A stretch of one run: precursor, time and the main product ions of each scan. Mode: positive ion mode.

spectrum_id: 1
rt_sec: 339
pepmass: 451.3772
Peak m/z  Relative intensity
451.3784  1.000
409.3359  0.404
391.3201  0.240
390.9746  0.080
373.3058  0.161
335.2704  0.037
335.2520  0.046
321.2448  0.089
317.2378  0.036
307.2232  0.145
303.2274  0.032
293.2174  0.078
289.2209  0.044
279.2029  0.086
275.1999  0.031
265.1766  0.097
261.1833  0.033
251.1604  0.083
247.1711  0.047
233.1565  0.034
229.1540  0.034
217.1542  0.030
209.1170  0.032
195.1004  0.043
191.1106  0.090
179.1095  0.066
177.1175  0.032
177.0912  0.166
165.0900  0.180
163.0765  0.054
151.0754  0.140
145.1033  0.031
85.1026  0.039
71.0876  0.059
59.0630  0.104
57.0725  0.044
//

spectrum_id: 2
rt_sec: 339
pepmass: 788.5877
Peak m/z  Relative intensity
788.5858  0.183
730.5338  1.000
184.0731  0.173
//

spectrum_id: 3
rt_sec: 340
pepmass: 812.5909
Peak m/z  Relative intensity
812.5898  0.342
754.5332  1.000
184.0734  0.135
//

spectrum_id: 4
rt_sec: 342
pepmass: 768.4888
Peak m/z  Relative intensity
766.0917  0.043
766.0370  0.043
753.5352  0.042
733.5285  0.070
733.5027  0.130
709.4373  0.240
709.4026  0.250
195.0285  0.043
184.0732  1.000
162.9541  0.076
//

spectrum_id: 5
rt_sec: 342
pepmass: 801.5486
Peak m/z  Relative intensity
801.5451  0.631
784.5215  0.230
219.1742  1.000
203.1428  0.040
//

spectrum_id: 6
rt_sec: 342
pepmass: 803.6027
Peak m/z  Relative intensity
786.5278  0.311
744.4622  0.059
620.4698  0.067
221.1798  0.167
220.1775  0.741
219.1740  1.000
184.0726  0.121
//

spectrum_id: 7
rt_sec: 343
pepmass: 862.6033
Peak m/z  Relative intensity
862.5970  0.265
804.5468  1.000
184.0730  0.101
//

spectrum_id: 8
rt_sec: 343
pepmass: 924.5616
Peak m/z  Relative intensity
924.5593  0.260
730.5333  1.000
184.0724  0.107
//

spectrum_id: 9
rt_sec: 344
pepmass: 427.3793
Peak m/z  Relative intensity
410.3722  0.338
409.2936  0.253
399.3599  0.167
324.9127  0.075
324.3176  0.075
319.2012  0.511
319.1914  0.372
315.2648  0.222
299.7256  0.288
293.1769  0.143
233.0206  0.191
232.9972  0.127
232.9873  0.604
217.0243  0.368
203.1338  0.237
185.1177  1.000
165.0919  0.321
139.1091  0.147
85.1132  0.077
71.0840  0.141
59.0626  0.368
//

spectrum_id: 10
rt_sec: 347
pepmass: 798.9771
Peak m/z  Relative intensity
605.0890  0.088
605.0734  0.332
411.0639  0.109
411.0426  1.000
217.0173  0.403
184.1136  0.073
184.0746  0.563
//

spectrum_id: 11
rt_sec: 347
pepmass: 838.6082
Peak m/z  Relative intensity
838.6059  0.220
780.5511  1.000
184.0739  0.134
//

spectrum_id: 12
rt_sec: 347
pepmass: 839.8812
Peak m/z  Relative intensity
781.5549  1.000
780.5624  0.041
579.5354  0.182
184.0738  0.104
//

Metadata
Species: Homo sapiens
Sample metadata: time: about 3 weeks, before tenth ECT; material: blood plasma; clinical group: treatment-resistant depression; method: QTOF positive mode; treatment: electroconvulsive therapy
Dataset: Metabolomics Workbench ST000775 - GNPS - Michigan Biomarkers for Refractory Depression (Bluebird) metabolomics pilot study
